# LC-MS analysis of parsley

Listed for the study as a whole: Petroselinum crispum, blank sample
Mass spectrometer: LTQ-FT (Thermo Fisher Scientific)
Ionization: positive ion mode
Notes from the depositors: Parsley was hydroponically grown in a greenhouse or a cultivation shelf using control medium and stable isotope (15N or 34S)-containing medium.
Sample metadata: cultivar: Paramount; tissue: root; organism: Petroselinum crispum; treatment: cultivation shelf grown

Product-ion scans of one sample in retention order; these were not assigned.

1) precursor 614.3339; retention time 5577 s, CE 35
267.1314/14
325.3715/10
333.4114/11
443.3987/12
447.1837/14
465.3798/10
475.5064/11
479.4705/13
483.3950/10
485.3204/11
493.8450/13
508.9626/12
511.3600/10
515.4071/15
533.7952/12
536.5336/14
539.4250/15
553.3800/45
565.4094/12
567.5303/23
569.4918/15
577.6735/23
578.5247/12
581.8124/16
585.5825/14
595.6500/100
596.4901/79
597.2644/25

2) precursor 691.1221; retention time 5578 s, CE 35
350.1564/12
357.2252/11
405.8044/10
435.4824/15
439.3936/12
486.4340/14
501.4216/12
505.4006/11
519.3401/25
538.5071/12
563.4166/13
587.3675/22
591.3978/14
593.8592/11
603.4110/14
605.3403/14
627.1721/12
631.5013/26
645.7297/15
646.6330/22
647.5544/28
654.5151/28
656.7750/16
657.4260/10
659.1660/11
663.3713/14
672.6073/55
673.4277/100

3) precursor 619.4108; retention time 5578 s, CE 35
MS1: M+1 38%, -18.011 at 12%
349.2034/4
381.3492/4
409.3646/33
410.3024/10
411.3958/13
425.2975/100
426.2791/29
431.4523/4
455.0784/7
473.3807/11
474.4902/5
479.3854/6
490.5744/5
503.6782/5
517.5450/7
526.6768/5
559.6403/13
561.4305/7
573.7197/6
574.4581/6
575.6694/10
576.4877/45
583.5732/5
584.5724/10
587.5174/9
601.4175/65
602.4360/54
603.3646/6

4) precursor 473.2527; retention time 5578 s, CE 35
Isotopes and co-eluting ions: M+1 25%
193.0325/3
194.1351/2
217.2145/2
227.1169/3
236.2585/11
245.1503/3
246.1784/3
248.1391/3
274.2034/3
287.1756/3
288.2555/2
296.2690/2
297.2458/4
298.2861/2
312.2567/3
314.3886/3
315.2797/4
316.3762/2
340.2957/5
341.3396/4
353.4079/2
368.2905/3
382.3718/3
393.3488/2
394.3465/2
410.3875/2
456.4872/100
457.4396/29

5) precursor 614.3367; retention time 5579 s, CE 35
231.1764/11
282.3090/14
359.1393/11
381.4141/17
389.1810/11
399.3145/11
409.1569/12
433.4546/15
443.2768/23
466.6899/11
481.3993/15
483.5137/14
485.3859/17
497.2097/12
539.3297/13
547.5041/18
551.5670/29
553.5811/14
554.7181/11
555.6288/40
568.0378/22
569.2251/24
570.6210/13
578.4622/22
581.3467/16
595.5400/85
596.4578/100
597.3782/43

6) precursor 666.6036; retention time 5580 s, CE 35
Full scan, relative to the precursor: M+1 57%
227.0923/10
232.8844/8
277.2609/7
284.3540/14
304.0587/8
381.3010/7
396.4395/10
444.4382/7
448.1080/12
500.5682/10
511.9991/14
513.4811/8
534.7907/19
537.3887/8
544.8985/12
547.6268/13
552.4180/21
554.3702/13
564.8030/9
588.4256/11
594.7311/11
605.4382/8
606.6437/42
608.4356/30
609.5170/30
630.9882/18
648.6349/100
649.6695/54

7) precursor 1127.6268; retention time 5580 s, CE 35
317.0438/26
337.2093/16
393.1397/42
491.3342/60
570.1974/15
627.4763/13
687.8478/38
689.2397/13
840.1571/84
847.7737/19
854.3285/24
865.4867/36
979.9286/60
997.7087/26
998.3411/44
999.7417/26
1024.2399/52
1056.5154/36
1057.5504/26
1070.3408/38
1083.8195/77
1084.4773/39
1090.8245/33
1095.0378/21
1109.5059/100
1110.3406/17

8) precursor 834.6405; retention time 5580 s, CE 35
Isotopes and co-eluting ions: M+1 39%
419.4536/17
478.5167/4
496.5310/100
635.3698/3
664.5228/3
678.7962/3
792.8354/3
798.8588/3
804.2382/2
815.9766/5
816.6447/12
817.3996/3

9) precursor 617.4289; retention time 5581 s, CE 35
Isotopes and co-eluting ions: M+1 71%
307.0565/4
339.3141/2
352.7681/3
391.3618/3
392.3852/4
405.1639/2
409.2847/100
423.3813/16
465.4694/6
478.5110/2
485.1316/2
504.7906/2
515.5808/3
561.2133/4
571.2300/4
574.7816/3
575.5742/5
581.2611/3
582.5934/2
585.5467/3
589.4446/4
598.8409/9
599.5872/17
600.7693/5

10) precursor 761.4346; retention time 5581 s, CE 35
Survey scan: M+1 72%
392.3611/2
409.3757/100
549.6348/2
687.2000/3
701.5804/3
717.5788/2
742.9180/5
743.6186/15
744.4297/3

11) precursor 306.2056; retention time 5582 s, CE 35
103.9845/10
121.1165/6
152.0238/7
166.0225/56
175.1002/10
179.0849/14
182.1444/7
185.1624/8
196.1759/20
203.1006/68
204.1744/15
208.1952/19
209.1256/6
220.2744/6
221.2073/7
222.1417/12
232.1080/100
246.1708/19
248.2093/9
259.2789/6
260.2409/7
263.2359/7
264.1362/19
274.1857/87
277.1968/9
278.2992/47
287.2811/16
288.2767/48

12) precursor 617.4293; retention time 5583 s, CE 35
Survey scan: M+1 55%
288.3248/8
307.0856/5
353.0441/3
381.1682/2
395.3445/2
409.3267/100
423.4107/21
465.4776/2
502.4407/2
557.5674/4
561.3994/2
571.4840/3
572.6194/2
575.5777/9
585.5795/6
589.5572/5
598.3814/3
599.3615/15
600.5477/4

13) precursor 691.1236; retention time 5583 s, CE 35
411.0640/11
419.2911/13
426.3992/8
454.1498/10
464.4100/11
475.4879/8
502.4863/9
504.7912/9
519.4175/11
524.3875/15
542.3757/9
559.6649/8
561.4738/13
577.7026/10
607.9238/8
616.8725/9
619.0084/10
629.5142/15
630.5278/9
631.7512/17
635.3276/9
644.7451/10
646.6914/10
654.8192/8
658.3878/18
659.1078/13
672.4316/100
673.6053/66

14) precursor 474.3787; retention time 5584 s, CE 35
193.0433/7
194.0961/4
203.1721/4
227.1388/5
228.1668/4
236.1468/13
244.0786/3
245.1258/5
246.2362/5
269.1305/3
270.1854/5
273.1052/3
274.2717/4
286.1916/4
287.3172/6
288.3106/4
296.2603/4
297.2186/6
298.2543/5
312.2298/4
315.1943/7
316.2358/4
326.2801/3
340.2719/7
341.2937/8
364.3669/6
393.4119/4
456.4787/100

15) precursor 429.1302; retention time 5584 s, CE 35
195.0403/8
215.2302/6
219.2079/6
222.9710/5
237.0650/59
239.0489/7
299.0678/6
300.2006/5
311.1903/10
315.2375/10
317.3107/7
327.2388/6
330.1170/7
341.0909/33
355.3722/6
358.0260/8
365.1731/5
368.8766/11
371.4190/6
379.2004/8
383.4395/11
392.2491/9
393.4269/23
396.1837/8
397.3097/13
400.6734/6
401.3623/8
411.3334/100

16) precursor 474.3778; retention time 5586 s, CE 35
191.0726/4
193.0666/5
194.0811/5
236.2933/14
245.1583/5
246.1709/6
247.2001/5
248.2426/6
249.2079/5
270.2482/7
274.2132/5
287.2694/7
288.2941/5
296.2802/4
297.1748/7
298.2132/7
311.1785/4
312.3051/5
314.2538/4
315.2967/6
316.3884/5
340.3123/7
341.2718/9
350.2888/5
364.3650/4
378.3821/4
382.3885/7
456.4812/100

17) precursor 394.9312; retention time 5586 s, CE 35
173.1120/6
223.0761/4
225.1330/13
237.2170/4
252.8383/5
255.1105/11
265.0529/5
273.1951/15
281.3015/6
283.2617/4
297.1934/7
302.3306/9
305.1966/6
306.3065/4
307.2496/10
319.3611/4
331.1567/4
335.3231/12
336.4142/9
337.3728/22
348.2822/50
349.3781/30
351.2862/6
353.3965/13
359.0188/15
366.7901/8
376.3018/40
377.3847/100

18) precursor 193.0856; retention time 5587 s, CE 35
106.9460/6
133.0780/3
135.0147/25
161.1010/4
163.0017/50
164.9588/100
175.1292/4

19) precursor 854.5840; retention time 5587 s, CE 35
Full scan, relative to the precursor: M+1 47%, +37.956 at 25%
247.2323/8
335.1818/8
389.2640/10
395.1329/10
432.3318/10
441.0253/11
484.7731/11
493.2000/7
547.3198/7
573.6488/9
608.4020/10
614.3723/9
650.4841/10
693.4935/8
707.4842/8
744.5040/9
749.3870/8
790.5090/9
793.5057/25
796.7391/14
809.0273/9
818.3704/14
819.2596/16
822.6030/38
826.0845/10
835.8074/17
836.6934/61
837.5706/100

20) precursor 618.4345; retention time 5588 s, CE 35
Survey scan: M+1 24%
288.2759/11
392.3077/4
409.3229/100
410.3322/23
423.3484/24
424.3247/8
465.5071/6
478.2899/3
558.5765/3
575.5621/12
576.6610/3
582.6385/2
585.5369/7
589.5781/3
599.5759/10
600.5215/8
601.4676/2

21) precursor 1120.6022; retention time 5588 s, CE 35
417.9889/8
502.6071/58
525.0502/11
569.8279/8
636.5898/11
689.4262/29
759.7103/12
761.6588/43
770.2463/35
785.9503/19
794.3573/25
808.5710/23
813.7410/21
876.1932/33
885.3561/39
914.2184/30
923.5138/11
945.9949/9
1006.0789/67
1077.8304/83
1083.4865/21
1086.0470/8
1087.3125/6
1091.8447/8
1101.7478/100
1102.7286/16

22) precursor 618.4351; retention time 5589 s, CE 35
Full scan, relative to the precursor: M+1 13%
288.3154/10
392.3087/3
409.3729/100
410.3613/22
423.3865/25
424.3436/7
465.3143/10
466.4321/2
558.5333/4
574.8297/3
575.6265/10
576.7095/3
582.6561/2
585.5505/5
586.6558/2
589.5114/5
599.5503/9
600.5200/9
601.5588/3

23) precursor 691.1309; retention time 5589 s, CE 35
311.2423/9
323.3486/15
391.3571/15
410.6926/19
428.2717/21
457.4023/10
491.4853/12
507.5949/14
517.1365/17
517.9531/16
540.3113/12
543.4174/10
571.7369/13
602.5672/17
603.4487/17
605.5587/12
619.1993/16
623.1594/11
628.4031/13
630.8832/21
631.6512/22
632.6575/12
636.6256/14
645.0956/12
647.6080/21
654.2347/14
672.4971/100
673.5973/93

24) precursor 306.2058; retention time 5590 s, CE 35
121.1601/6
162.1255/5
166.1353/39
175.1254/7
179.0988/6
182.0601/7
184.1269/12
196.0751/28
203.0831/64
204.1794/8
208.0847/23
210.1078/7
221.2683/5
222.2151/12
232.1715/97
234.2364/5
236.1128/6
238.1572/6
246.2476/17
247.2880/6
248.1677/5
250.0089/9
260.1685/8
264.3096/14
274.1251/100
278.1769/46
288.2275/29
289.1957/7

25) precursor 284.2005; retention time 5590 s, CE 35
95.0951/4
129.9949/21
144.0601/4
156.0724/29
157.0427/100
158.0788/11
161.1132/5
168.1176/6
170.1304/5
171.1387/3
172.0895/7
184.0874/5
185.1298/5
186.0823/15
187.1288/3
198.0931/7
199.1739/11
200.0475/22
214.0827/5
228.2268/3
242.1811/13
243.1669/5
248.2539/10
249.2311/3
254.3183/8
256.1715/64
266.2500/33
267.2185/12

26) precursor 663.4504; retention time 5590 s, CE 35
294.1566/2
325.3638/3
345.2631/3
415.4913/3
459.5304/5
463.3965/22
464.4813/4
491.4899/3
495.2766/9
534.3491/6
551.2560/88
559.6486/4
566.6248/2
575.5463/5
600.7809/5
601.4979/4
602.7802/4
603.5764/6
605.6008/4
606.8499/17
607.4746/100
616.7283/5
618.8372/3
631.3964/4
635.3993/3
644.7703/16
645.5919/28
646.4726/3

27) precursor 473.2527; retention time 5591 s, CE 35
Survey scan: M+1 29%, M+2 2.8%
175.1085/44
193.1695/100
199.1459/55
203.1790/47
211.0624/44
226.1478/43
227.1888/50
229.2162/53
245.1713/62
248.2644/57
269.2754/55
273.1057/85
286.1616/88
287.2256/66
296.2109/83
297.2301/78
311.2716/73
314.1924/87
315.3212/92
325.2332/52
339.2492/80
340.2773/100
353.3826/57
363.3436/54
368.2479/42
377.3250/48
381.2986/80
455.5188/45

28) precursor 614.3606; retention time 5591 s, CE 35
326.0312/12
329.2102/11
381.4594/10
409.3997/10
439.2576/10
461.7035/15
469.4127/18
483.1765/17
487.5864/15
494.4734/12
497.4620/17
527.5037/20
529.5005/12
531.4349/10
538.4581/13
553.4812/13
555.3207/15
557.1889/11
565.4741/16
567.6783/22
568.6342/19
570.6315/11
577.3487/13
581.0654/11
582.8702/21
585.7708/12
595.4374/93
596.4496/100

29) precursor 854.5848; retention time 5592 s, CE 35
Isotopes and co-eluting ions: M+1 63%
335.3322/9
397.3913/8
484.2671/7
507.5056/8
515.0106/5
540.4133/6
547.5126/9
590.4711/9
682.0038/6
689.4748/11
707.7459/7
724.8224/11
725.4858/8
733.7925/8
766.2310/7
774.5046/6
779.5226/12
792.9499/10
797.7426/7
804.6225/15
808.7975/8
810.6722/10
818.2679/16
822.4539/25
835.8337/14
836.5424/65
837.3897/100
840.5021/7

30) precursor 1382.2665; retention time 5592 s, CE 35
725.4858/46
845.4631/100
1000.6710/29
1073.5052/58
1152.8197/80
1187.6056/72
1231.7744/43
1335.6147/74
1350.5435/80
1353.2894/63

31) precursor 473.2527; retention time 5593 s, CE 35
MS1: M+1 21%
165.0059/45
193.2197/94
199.1491/47
201.1606/42
211.1765/42
217.1738/65
226.1401/61
227.1494/56
243.1410/40
245.1431/86
247.2587/42
269.3287/62
273.2027/56
286.2854/51
287.2284/40
296.2498/95
297.1760/55
311.2047/64
314.2531/100
315.2499/88
325.3875/42
339.2656/81
340.2318/87
363.3470/46
367.2941/69
377.3368/51
381.3338/86
455.3178/66

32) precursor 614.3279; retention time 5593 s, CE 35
325.2641/14
349.1271/14
353.3119/14
355.9758/18
361.2401/14
393.2674/15
395.4874/12
420.3967/11
482.4923/16
483.3711/13
484.1508/15
485.0349/12
491.4261/11
523.3528/20
525.8732/11
527.5516/13
539.4123/16
553.3646/15
554.3030/22
555.4595/24
567.6115/16
568.3297/20
569.5511/18
583.4374/14
586.7961/11
595.4676/85
596.5245/100
597.4590/23

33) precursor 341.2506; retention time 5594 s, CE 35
108.9887/2
121.1054/3
135.0485/2
143.1188/3
149.0114/3
157.0620/2
159.0217/4
169.1582/4
173.0686/9
183.0989/2
187.0549/3
209.0740/3
228.0204/3
229.2253/3
230.8431/2
245.0055/2
253.2658/2
269.2050/3
283.2111/2
287.1547/2
295.1227/8
299.3059/3
300.0931/3
305.2524/8
313.3882/3
323.2786/100
324.1331/2
325.0487/3

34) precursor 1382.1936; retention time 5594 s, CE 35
608.4009/20
715.6614/39
733.4714/85
819.8019/44
877.5603/87
1045.2047/85
1123.7798/15
1252.6375/34
1277.3877/100
1335.9987/21
1363.4568/13

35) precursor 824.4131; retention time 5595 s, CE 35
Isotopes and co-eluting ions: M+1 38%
291.3444/3
388.2834/4
403.3459/4
424.6519/3
429.2731/3
463.5529/3
483.1279/3
488.3793/5
491.4814/5
499.3594/3
514.5641/3
532.5737/7
547.5242/5
549.3206/4
566.4420/56
660.4363/3
677.7717/3
705.7416/3
731.6241/7
744.6251/3
749.2794/6
762.0521/6
762.6973/5
778.4990/5
788.1852/4
792.3242/4
805.6750/18
806.5414/100

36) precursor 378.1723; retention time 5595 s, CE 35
180.2243/4
188.2168/4
195.0419/2
205.1569/3
226.0704/12
247.3129/2
252.2468/3
257.1026/5
261.2362/2
277.3112/5
279.0728/5
289.2867/7
290.3097/3
304.3226/8
306.2401/3
308.2370/6
314.1976/4
317.2916/8
319.2744/11
320.3656/5
331.3977/8
332.2837/23
333.2531/3
335.3083/5
349.7529/15
350.4263/10
360.2659/100
369.2027/3

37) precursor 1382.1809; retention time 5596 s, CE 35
634.7271/31
640.2480/39
718.3373/31
955.7355/51
1018.2220/54
1164.4017/47
1183.0299/100
1209.6365/50
1263.3085/38
1288.7714/21
1364.9460/54

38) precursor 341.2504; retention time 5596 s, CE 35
106.9964/2
109.0355/3
121.0919/4
135.0435/3
143.0699/4
159.0721/6
169.0259/2
173.0541/6
183.0179/3
187.1166/3
233.2185/2
235.2967/2
245.2668/4
267.0932/2
281.2077/3
283.2896/3
285.2506/2
287.2276/2
291.0492/2
294.7607/3
297.1804/3
300.2188/2
305.3552/4
313.3351/2
323.3095/100
324.8672/3

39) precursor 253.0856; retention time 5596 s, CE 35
94.9704/7
106.9844/4
123.0523/6
129.0016/14
138.9645/6
151.0305/100
153.9780/5
155.0744/5
157.0977/5
158.9728/6
167.0793/5
169.2142/7
171.0748/6
179.1767/12
183.1062/9
195.1819/22
197.1089/24
199.0832/4
207.1403/21
209.1632/13
211.1109/26
212.0035/5
217.0040/15
225.2255/50
235.2014/83
236.1304/6
237.2281/8
238.0893/18

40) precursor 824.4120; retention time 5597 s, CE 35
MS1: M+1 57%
418.4272/2
420.5079/3
445.4942/4
471.5463/3
481.1584/4
488.2476/3
491.4422/5
499.3475/7
515.3859/2
516.4427/3
532.4380/7
558.3483/4
566.3688/63
584.2357/3
628.5190/6
659.4901/3
678.5198/3
685.4564/3
703.4505/9
731.7184/6
749.4506/3
762.5245/11
765.7043/3
778.6681/4
779.6627/3
788.7662/4
805.7753/22
806.6360/100

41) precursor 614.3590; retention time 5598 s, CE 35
309.2632/14
311.2484/11
353.2045/13
361.2612/17
367.4175/17
409.1889/10
410.6840/11
415.2114/13
425.2942/12
495.4587/17
499.0031/11
504.3111/14
510.1486/14
525.5731/10
539.6426/22
546.5672/15
553.5844/25
556.4116/10
564.4919/15
567.5351/45
568.7351/28
577.5904/12
581.4782/12
582.6080/11
585.3378/10
595.4811/83
596.4500/100
597.4871/52

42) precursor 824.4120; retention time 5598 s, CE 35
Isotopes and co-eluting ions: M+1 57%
403.2923/6
430.5043/3
488.5863/4
491.1895/10
499.5098/5
530.1007/3
531.5964/5
532.4135/8
540.6581/4
548.4033/3
566.3655/57
567.4227/26
574.3941/3
578.3462/4
610.0220/3
628.5182/3
677.3882/6
695.3484/3
703.5129/7
704.6218/3
731.4948/10
744.5943/3
762.5292/11
763.5622/6
778.7133/4
789.6050/4
806.5161/100
807.4940/56

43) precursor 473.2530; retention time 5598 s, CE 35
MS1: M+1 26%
159.0022/10
165.0115/9
191.0810/7
193.0950/14
217.1148/8
227.1354/12
245.1506/15
248.1584/10
255.2258/12
263.1923/7
269.2499/9
273.2531/10
286.2647/11
287.2429/12
296.1774/12
297.2413/12
311.2729/10
314.2774/22
315.2868/12
339.2417/17
340.3342/12
353.2153/7
363.3701/8
367.2937/9
368.2895/7
381.3825/12
455.4229/18
456.4995/100

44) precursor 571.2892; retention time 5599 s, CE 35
199.0722/13
227.0595/26
247.1618/11
273.0454/11
295.2892/11
323.3619/13
327.2625/13
364.9183/13
367.3111/21
371.3530/16
419.0219/12
424.7194/19
431.0206/26
473.0425/25
483.2461/11
487.2983/36
492.5013/14
493.3926/12
511.3991/12
513.2567/13
521.2264/16
525.3872/18
527.3607/62
535.3536/20
539.1038/19
552.5900/57
553.4874/100
554.4783/15

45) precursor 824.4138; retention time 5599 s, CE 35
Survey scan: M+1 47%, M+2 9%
403.3016/3
420.4008/3
471.4543/2
491.2192/6
498.4647/4
499.5567/4
500.4863/3
512.6133/2
532.4972/5
549.2430/3
557.5901/3
558.5552/3
566.3353/48
567.4308/13
578.5549/2
607.2966/3
703.5844/8
704.6372/4
731.5136/8
750.6001/3
760.5753/3
762.6428/4
763.6584/4
778.4049/2
779.6358/3
788.6334/4
806.5753/100
807.6323/34

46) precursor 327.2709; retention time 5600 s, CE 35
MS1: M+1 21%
95.0362/3
97.0501/3
109.0985/2
111.0603/5
117.0581/2
129.1219/9
130.9579/3
141.0491/3
143.0968/8
144.0594/2
155.1099/5
157.1131/3
169.1729/4
183.1717/3
213.0751/9
214.1156/6
227.0937/9
228.1092/6
249.1994/9
250.2406/6
268.3002/3
281.3096/3
282.3089/4
291.3489/5
292.2409/6
299.2277/3
309.2537/86
310.2464/100

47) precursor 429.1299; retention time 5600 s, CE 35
193.1318/4
203.0608/5
207.0842/3
225.1397/5
237.0747/100
241.2249/4
267.0218/4
269.0828/6
271.2762/4
275.1416/3
297.0480/5
299.2116/4
316.3466/4
341.0093/22
355.1712/7
359.0204/5
368.4252/7
369.3923/6
371.2726/5
379.2227/7
383.3583/11
387.1308/4
388.0575/5
393.4077/4
397.4199/9
401.3864/4
410.3578/37
411.3721/51

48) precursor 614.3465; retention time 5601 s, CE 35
227.1421/31
265.1710/8
281.2882/9
309.2864/8
326.9499/16
365.2642/9
369.3516/9
419.2424/11
458.6697/10
483.2225/8
484.3075/12
515.8817/9
521.2980/9
531.5607/11
533.4650/9
539.3304/14
553.5974/14
564.5096/9
567.4424/13
568.2831/35
570.2605/11
577.5978/11
581.3167/12
585.5185/10
587.8593/8
595.4858/100
596.6705/94
597.4113/47

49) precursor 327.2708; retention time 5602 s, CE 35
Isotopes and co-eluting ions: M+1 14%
95.0673/3
96.9544/3
111.0669/5
117.0676/3
123.0843/3
128.9874/8
130.1188/3
131.0653/3
143.0163/7
155.0430/4
156.9411/3
197.1375/3
199.0866/4
213.1029/8
214.1769/4
227.1339/8
228.1397/4
249.2166/11
250.2740/8
268.2889/3
281.2657/6
282.3058/5
291.2946/5
292.3379/4
299.0938/4
300.2471/3
309.2632/87
310.3083/100

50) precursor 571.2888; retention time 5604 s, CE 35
199.0635/18
221.1083/16
227.0786/30
245.2431/14
255.1205/18
271.1407/12
281.1826/13
283.3442/14
291.1426/12
319.2166/14
331.1691/15
341.2693/11
349.0156/13
357.2635/13
369.2629/15
381.3201/16
419.3140/23
441.3490/12
473.1810/15
487.2668/27
499.5079/14
511.5196/11
521.5877/13
527.3847/44
534.4594/20
535.3915/16
552.5978/73
553.4786/100

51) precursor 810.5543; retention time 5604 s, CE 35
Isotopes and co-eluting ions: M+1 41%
291.2032/19
353.4246/11
362.3674/6
387.3525/7
402.4639/9
438.3019/7
464.5573/7
490.2568/6
497.5110/10
570.7282/7
596.3989/6
619.2448/7
663.3685/9
667.2181/12
670.0115/6
680.6898/6
682.5612/12
721.5021/7
735.5557/7
749.4285/10
764.1432/8
774.7338/8
778.4963/10
791.7168/19
792.6062/74
793.3576/100
802.0188/6
810.5648/11
